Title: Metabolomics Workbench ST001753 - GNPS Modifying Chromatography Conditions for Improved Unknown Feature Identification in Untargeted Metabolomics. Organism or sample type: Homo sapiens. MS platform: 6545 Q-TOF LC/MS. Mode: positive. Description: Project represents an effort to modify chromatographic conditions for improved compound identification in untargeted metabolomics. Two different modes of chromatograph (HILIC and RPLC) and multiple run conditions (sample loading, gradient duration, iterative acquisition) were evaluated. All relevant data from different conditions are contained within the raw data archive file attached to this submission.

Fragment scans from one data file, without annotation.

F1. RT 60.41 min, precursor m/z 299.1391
299.137  100
271.142  31
225.101  12
284.113  10
240.125  9
257.126  9
239.116  7
254.116  4
211.085  4
211.122  4
212.128  4
254.140  3
238.119  3
253.134  3
272.145  2
282.106  2
144.079  2
226.110  2

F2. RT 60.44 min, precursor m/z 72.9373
72.937  100
55.935  76
57.058  14
45.034  7
41.039  5
42.035  4
44.049  4
53.939  3
71.067  2
56.057  1
55.052  1
58.061  1

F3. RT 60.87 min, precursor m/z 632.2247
291.133  100
632.223  90
273.120  16
292.135  6
342.092  3
614.210  2
233.125  2
299.140  2
317.109  2
282.070  2
325.153  2
628.500  2
459.181  2
593.303  2
327.130  2
488.224  1
541.552  1
84.080  1

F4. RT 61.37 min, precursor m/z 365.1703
365.169  100
146.981  30
265.081  28
247.068  14
321.141  6
164.992  4
203.041  4
57.068  3
107.087  2
223.064  2
136.991  2
315.085  2
183.072  2
162.134  2
251.961  1
235.131  1
119.047  1
157.048  1

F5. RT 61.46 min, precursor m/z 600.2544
600.250  100
582.240  31
583.246  5
298.130  3
314.121  3
460.175  2
470.429  2
567.926  2
297.119  2
277.930  1
504.188  1
322.106  1
301.141  1
313.117  1
535.993  1
364.132  1
569.276  1
143.115  1

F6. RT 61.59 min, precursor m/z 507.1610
193.920  100
425.108  44
113.963  42
345.151  29
234.946  28
154.990  26
346.151  7
194.923  6
466.126  5
161.970  4
202.993  4
426.108  4
72.938  4
84.081  2
210.083  2
333.134  2
440.112  2
74.932  2

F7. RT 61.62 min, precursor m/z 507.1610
193.920  100
113.963  46
345.150  42
425.106  40
234.946  27
154.989  23
426.110  9
72.937  5
194.922  5
202.995  4
466.131  3
346.152  3
235.950  3
386.177  2
420.108  2
255.208  2
46.066  2
393.157  2

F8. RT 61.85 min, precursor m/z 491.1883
177.947  100
409.135  80
136.922  27
255.210  16
410.138  12
70.066  11
450.163  8
191.107  6
161.132  5
409.203  5
456.263  5
451.049  4
315.172  4
299.192  4
201.125  4
356.216  4
391.148  4
191.142  3

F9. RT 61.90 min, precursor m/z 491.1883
409.135  100
177.947  94
136.920  46
410.137  11
255.212  9
81.070  6
329.177  6
445.085  6
254.207  6
313.121  6
195.944  5
473.101  5
316.803  5
169.097  5
175.145  4
85.028  4
476.207  4
161.127  4

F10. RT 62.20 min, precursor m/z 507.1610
193.919  100
425.106  45
113.964  44
345.151  30
234.947  27
154.989  24
426.104  6
202.996  5
192.923  5
346.158  4
60.044  4
421.349  3
171.075  3
466.142  3
163.073  3
162.971  3
95.084  3
43.054  3

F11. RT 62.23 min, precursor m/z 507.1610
193.919  100
425.107  48
113.963  46
345.149  44
234.945  39
154.990  33
255.206  7
458.757  7
346.146  7
126.947  6
488.315  5
128.108  5
72.937  5
263.127  4
161.996  4
235.141  4
466.130  4
111.968  4

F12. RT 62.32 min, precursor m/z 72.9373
72.937  100
55.935  71
45.034  11
42.035  6
44.049  3
55.055  3
56.047  3
57.035  2
44.995  2
43.018  2
56.965  2
57.551  1
54.948  1
56.975  1

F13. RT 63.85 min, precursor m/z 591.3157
591.318  100
466.230  40
467.242  5
500.057  4
270.066  4
584.303  3
466.183  3
418.106  3
343.158  2
429.857  2
154.051  2
358.117  2
458.189  2
363.199  2
531.314  2
414.268  2
416.309  2
238.933  1

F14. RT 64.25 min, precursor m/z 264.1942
201.864  100
157.875  63
218.189  34
162.100  29
93.069  27
211.872  24
173.870  23
105.068  23
172.859  23
113.884  17
127.861  16
191.014  15
165.166  13
208.102  13
224.834  12
129.878  12
169.862  12
143.017  10

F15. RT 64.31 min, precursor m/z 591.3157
591.315  100
466.232  62
467.230  8
299.136  7
111.082  3
101.058  3
217.015  2
137.078  2
129.099  2
197.075  2
97.028  2
465.222  2
323.029  2
520.913  2
406.218  2
343.159  2
415.194  1
448.221  1

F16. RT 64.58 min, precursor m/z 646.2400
646.238  100
305.149  80
273.122  17
306.151  5
287.136  3
331.129  2
342.098  2
227.118  2
628.230  2
299.100  1
640.698  1
642.295  1
614.215  1
631.517  1

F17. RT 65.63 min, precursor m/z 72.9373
72.938  100
55.935  67
45.034  11
45.054  3
44.997  3
53.039  3
55.054  2
41.038  2

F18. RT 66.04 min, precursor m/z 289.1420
173.114  100
172.111  39
271.151  21
204.060  20
211.130  19
225.143  12
144.075  9
203.061  9
210.123  8
253.143  7
196.106  7
197.115  6
212.140  6
115.053  6
224.141  5
228.137  5
216.128  5
57.033  5

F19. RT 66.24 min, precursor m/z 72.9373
72.937  100
55.935  73
57.058  11
45.034  6
44.049  4
43.018  4
45.054  3
44.993  2
42.033  2

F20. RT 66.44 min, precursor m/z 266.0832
122.989  100
97.969  58
110.988  48
179.051  30
137.004  27
111.985  21
151.019  20
113.964  20
96.973  14
139.020  14
120.974  13
146.990  11
70.957  11
56.943  11
123.985  10
82.957  10
149.005  9
177.034  9

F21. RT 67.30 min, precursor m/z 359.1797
359.180  100
341.173  23
203.031  9
109.064  4
299.095  3
91.054  3
180.993  3
294.846  3
203.139  3
171.006  3
58.960  3
287.200  2
219.136  2
342.167  2
326.086  2
131.048  2
299.135  2
343.114  2

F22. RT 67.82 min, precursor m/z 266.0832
122.989  100
179.050  24
125.004  22
110.988  18
151.018  16
153.035  14
96.973  13
82.957  13
70.957  12
149.005  10
97.970  9
120.972  9
137.004  7
108.974  6
181.066  6
139.021  5
126.983  5
168.993  4

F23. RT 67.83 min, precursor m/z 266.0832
122.989  100
110.988  47
179.050  36
70.958  27
153.034  25
96.973  19
125.003  19
120.974  18
151.021  16
149.003  15
126.984  13
97.967  12
137.003  11
82.957  11
187.971  6
139.022  6
206.160  5
154.977  5

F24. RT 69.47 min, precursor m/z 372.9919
288.971  100
372.991  17
286.955  11
138.994  11
341.040  8
329.001  7
289.973  6
355.261  4
137.045  3
145.101  3
326.978  3
131.084  2
221.149  2
85.067  2
179.035  2
324.972  2
263.195  2
41.041  2

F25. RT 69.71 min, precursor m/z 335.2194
335.216  100
281.189  55
95.085  55
67.055  52
289.172  45
205.157  35
43.054  32
302.947  32
163.110  31
294.157  30
99.080  30
147.115  29
275.102  28
83.048  26
247.095  26
149.059  25
191.142  25
299.198  25

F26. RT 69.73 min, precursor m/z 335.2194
335.217  100
191.141  46
91.056  44
185.096  40
219.134  39
147.078  34
71.086  34
137.100  29
317.211  28
187.146  28
99.042  28
257.044  28
44.058  27
207.114  27
153.131  27
263.061  27
233.155  27
166.870  24

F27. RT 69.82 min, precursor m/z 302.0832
215.051  100
213.035  21
173.004  18
175.021  6
161.131  4
189.035  4
216.054  4
117.069  4
217.065  3
96.975  2
270.133  2
97.967  1
174.009  1
256.874  1

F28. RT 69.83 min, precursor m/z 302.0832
215.051  100
213.035  28
173.004  11
175.020  8
216.053  5
161.132  3
117.070  3
270.131  3
217.069  2
189.037  2
67.055  1
165.870  1

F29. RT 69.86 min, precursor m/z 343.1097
215.051  100
213.034  16
217.066  15
261.055  8
137.964  6
258.091  3
258.068  3
216.053  3
173.004  2
175.021  2
189.035  2
214.080  1
51.940  1
93.975  1
230.062  1
81.071  1

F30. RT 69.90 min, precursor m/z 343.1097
215.051  100
213.035  17
217.067  15
261.055  9
137.963  3
216.056  2
258.090  2
175.018  2
258.068  2
302.082  2
214.076  1

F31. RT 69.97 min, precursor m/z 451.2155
451.215  100
245.084  42
201.094  18
199.078  4
246.088  2
202.099  1
157.032  1
197.064  1
72.962  1
349.143  1
173.024  1
261.151  1
148.003  1

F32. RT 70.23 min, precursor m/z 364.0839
281.046  100
279.066  57
237.056  11
219.045  11
235.077  10
305.045  8
233.063  8
179.014  7
261.057  7
274.065  7
280.069  7
223.004  7
282.049  5
277.050  5
274.086  4
207.047  3
302.085  3
207.008  3

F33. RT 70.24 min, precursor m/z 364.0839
281.046  100
279.066  57
219.046  12
237.056  12
274.065  9
179.014  8
305.045  7
261.057  7
235.077  6
233.062  5
223.005  5
282.049  5
277.050  5
231.046  3
233.023  2
207.008  2
219.011  2
207.048  2

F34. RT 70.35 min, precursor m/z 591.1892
485.197  100
573.176  88
529.187  84
279.066  33
591.186  22
531.164  19
487.177  19
530.188  14
574.181  14
281.045  14
486.200  13
323.055  13
511.176  13
545.176  8
441.208  5
443.185  5
277.050  5
307.062  4

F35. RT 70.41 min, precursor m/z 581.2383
313.102  100
209.117  13
251.127  11
269.110  9
314.103  9
543.215  9
501.221  8
581.232  8
563.218  3
205.121  3
353.204  2
215.108  2
537.236  2
493.238  2
549.585  2
503.193  2
476.032  2
402.003  2

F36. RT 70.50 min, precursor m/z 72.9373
72.937  100
55.935  68
45.034  12
43.020  4
58.054  2
57.054  2
44.996  2

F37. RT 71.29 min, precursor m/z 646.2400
305.148  100
646.237  86
273.121  41
306.149  5
629.244  4
619.048  4
333.107  3
614.232  3
368.150  3
495.230  3
471.658  3
281.095  2
193.097  2
583.181  2
211.143  2
205.093  2
381.316  2
160.104  2

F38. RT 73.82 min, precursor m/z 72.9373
72.937  100
55.935  80
45.034  14
41.038  5
69.936  4
43.054  3
44.998  3
44.037  3
57.058  2
42.035  1

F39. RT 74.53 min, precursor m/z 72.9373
72.937  100
55.935  93
45.034  10
43.017  3
44.998  2
44.049  1

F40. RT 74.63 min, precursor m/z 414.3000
76.040  100
339.266  99
321.257  55
215.179  53
119.086  40
201.164  38
133.102  34
161.131  32
147.117  31
158.080  28
177.125  24
238.144  23
121.099  21
100.112  20
109.102  19
175.147  19
340.270  18
163.112  17

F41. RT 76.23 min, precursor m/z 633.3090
457.275  100
633.308  82
281.244  40
458.277  12
199.020  7
590.297  3
419.170  3
615.228  2
583.107  2
527.324  2
115.958  2
615.281  2
413.255  2
282.250  2
344.134  1
120.080  1
458.220  1
353.265  1

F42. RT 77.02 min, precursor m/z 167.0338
149.028  100
121.034  33
93.039  28
65.043  24

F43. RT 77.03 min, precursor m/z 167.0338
149.029  100
121.034  38
93.039  19
65.043  13

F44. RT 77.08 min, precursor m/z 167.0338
149.033  100
121.038  40
93.043  18
65.047  16

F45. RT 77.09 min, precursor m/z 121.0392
65.047  100
94.049  26
93.043  22
121.038  18
67.038  7
52.026  3
64.987  2
43.037  1
105.079  1

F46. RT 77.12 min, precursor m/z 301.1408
189.025  100
171.014  24
143.094  19
129.075  11
93.079  8
119.093  8
41.045  7
57.078  7
245.165  6
173.142  6
241.204  6
43.061  6
162.053  6
217.103  5
83.030  5
117.077  4
67.060  4
165.098  4

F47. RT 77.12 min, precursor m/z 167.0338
149.032  100
121.037  35
93.042  27
65.046  20

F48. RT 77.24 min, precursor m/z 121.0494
121.053  100
65.041  65
94.042  48
67.031  13
93.036  13
52.020  4
77.041  3
64.980  3
91.056  2
43.031  2
79.057  2
104.027  1
93.072  1
62.986  1
60.991  1
92.900  1
53.004  1
72.938  1

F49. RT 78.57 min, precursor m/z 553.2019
553.200  100
377.168  47
487.186  5
221.003  5
46.066  4
507.188  3
331.161  2
469.170  2
144.074  2
184.074  2
377.094  2
377.297  2
378.175  1
355.101  1
494.890  1
489.179  1
461.179  1
456.255  1

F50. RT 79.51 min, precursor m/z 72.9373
72.937  100
55.935  81
45.035  17
41.039  4
43.017  4
44.051  3
44.402  2
55.054  1
56.964  1
56.278  1

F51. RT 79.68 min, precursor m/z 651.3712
651.370  100
475.339  58
476.341  8
101.059  2
619.210  2
592.058  2
528.686  2
64.980  2
255.894  2
475.240  2
455.310  1
439.296  1
457.273  1
580.314  1
506.114  1
606.154  1
227.215  1
433.003  1

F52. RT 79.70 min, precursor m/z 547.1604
547.158  100
529.148  15
274.082  12
529.205  3
530.148  3
90.977  1
227.071  1
533.264  1
498.132  1
450.107  1
485.160  1
486.117  1
530.208  1
423.117  1
177.114  1
179.107  1
235.130  1
512.135  1

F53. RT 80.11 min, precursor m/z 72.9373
72.937  100
55.934  51
45.034  14
40.160  1
58.041  1
43.019  1

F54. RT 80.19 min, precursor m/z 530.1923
341.112  100
530.190  58
512.182  17
409.138  11
395.124  8
513.177  7
342.110  6
326.101  5
161.108  3
190.083  3
471.155  3
190.103  3
97.064  3
189.106  3
306.110  2
396.163  2
185.077  2
184.067  2

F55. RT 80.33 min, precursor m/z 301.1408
301.142  100
67.056  33
255.114  32
133.100  32
109.100  32
123.084  32
283.126  27
185.132  25
283.104  24
129.070  23
145.100  23
93.071  23
57.046  23
173.096  22
253.880  22
227.063  21
43.019  20
172.007  20

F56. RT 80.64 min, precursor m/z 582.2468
582.246  100
104.106  27
523.240  21
538.257  2
313.151  2
509.215  2
524.248  1
86.096  1
285.123  1
491.208  1
299.136  1
416.191  1
479.235  1
227.116  1
564.223  1
184.075  1
399.247  1
226.103  1

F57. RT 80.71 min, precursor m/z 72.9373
72.937  100
55.935  94
44.050  9
43.018  6
45.033  4
45.052  3
44.997  2
43.037  1
41.039  1

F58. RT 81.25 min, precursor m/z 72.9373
72.937  100
55.935  51
43.018  10
42.035  3
57.053  3
53.039  2
45.053  2
41.038  2
45.034  1
69.935  1
44.995  1
55.962  1

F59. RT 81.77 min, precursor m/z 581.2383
581.236  100
508.208  11
566.213  5
285.123  4
509.211  3
267.108  2
286.128  1
537.253  1
297.113  1
225.100  1
463.216  1
546.299  1
523.235  1
507.195  1
522.222  1
287.139  1
567.218  1
464.209  1

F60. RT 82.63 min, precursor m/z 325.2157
325.213  100
105.069  44
93.070  38
91.054  32
67.054  24
159.116  23
145.101  22
135.116  21
95.086  20
55.054  19
307.207  19
169.102  17
79.053  16
57.070  16
73.040  14
143.084  14
141.067  14
83.087  13

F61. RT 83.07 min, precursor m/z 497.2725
321.239  100
497.269  34
322.241  10
466.287  6
217.031  5
199.019  5
237.027  4
183.114  3
156.074  3
163.148  3
218.028  2
219.138  2
466.237  2
433.164  2
87.100  2
185.076  2
354.210  2
478.063  1

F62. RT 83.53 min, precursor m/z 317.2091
317.205  100
299.198  21
157.100  19
145.099  17
55.055  17
85.067  16
281.186  16
83.084  16
257.221  16
91.053  15
113.062  14
169.100  14
136.996  13
260.965  13
234.185  12
143.087  12
257.188  12
261.072  11

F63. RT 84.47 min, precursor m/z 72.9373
72.937  100
55.935  72
45.033  13
43.018  7
45.022  4
44.997  3
41.038  2

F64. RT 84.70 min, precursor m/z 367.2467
367.245  100
123.116  14
313.215  13
95.085  11
109.101  10
161.131  9
195.097  9
57.034  9
79.055  8
147.116  8
137.131  8
185.009  8
305.151  7
215.140  6
211.146  6
107.047  6
163.865  6
213.041  6

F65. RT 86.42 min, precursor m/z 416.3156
76.039  100
323.273  61
416.312  53
341.280  21
95.086  14
135.118  13
161.131  11
158.081  10
213.162  8
149.134  7
215.178  7
227.181  7
145.105  7
163.145  6
85.063  6
121.101  6
105.070  6
229.193  5

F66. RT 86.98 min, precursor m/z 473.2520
473.253  100
199.020  79
217.032  10
163.000  7
181.009  5
157.010  3
96.990  3
297.218  2
307.184  2
175.145  1
81.069  1
173.132  1
163.148  1
200.023  1
426.775  1
176.149  1
164.002  1
199.147  1

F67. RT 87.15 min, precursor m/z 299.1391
299.138  100
271.142  28
225.102  10
240.126  10
239.119  9
284.112  6
212.129  6
226.110  4
198.112  4
257.125  3
254.116  3
253.133  3
210.128  3
230.114  3
255.151  3
109.100  2
183.096  2
211.121  2

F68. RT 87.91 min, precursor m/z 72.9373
72.937  100
55.935  74
45.034  11
55.054  5
43.055  3

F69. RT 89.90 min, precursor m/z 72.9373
72.937  100
55.935  71
45.034  11
55.054  7
54.041  3
44.049  3
56.033  2

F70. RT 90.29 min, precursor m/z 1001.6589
1001.655  100
184.073  12
482.323  12
520.337  11
104.107  3
623.436  1
521.344  1
483.327  1

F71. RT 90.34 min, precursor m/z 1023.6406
1023.637  100
504.304  21
542.320  19
104.107  8
483.247  2
445.231  2
543.324  2
505.306  2
86.097  1
520.333  1
105.111  1
534.354  1
146.980  1

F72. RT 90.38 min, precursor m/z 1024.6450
1024.640  100
104.107  18
542.318  16
543.323  14
504.305  14
505.309  8
520.337  6
105.110  4
483.251  4
521.343  3
544.323  3
445.237  3
484.252  2
916.201  2
1012.219  1
521.293  1
86.095  1
483.331  1

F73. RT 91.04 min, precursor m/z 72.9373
72.937  100
55.935  63
44.050  30
45.034  19
41.040  16
42.034  12
57.056  10
45.052  9
45.015  5
43.018  5
70.064  5
56.022  2
56.049  2
69.711  2
45.298  2
44.075  1

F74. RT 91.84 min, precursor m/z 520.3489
184.074  100
104.108  99
502.329  16
86.097  6
258.109  2
60.081  2
125.000  2
337.273  2
185.076  2
105.110  2
503.331  1
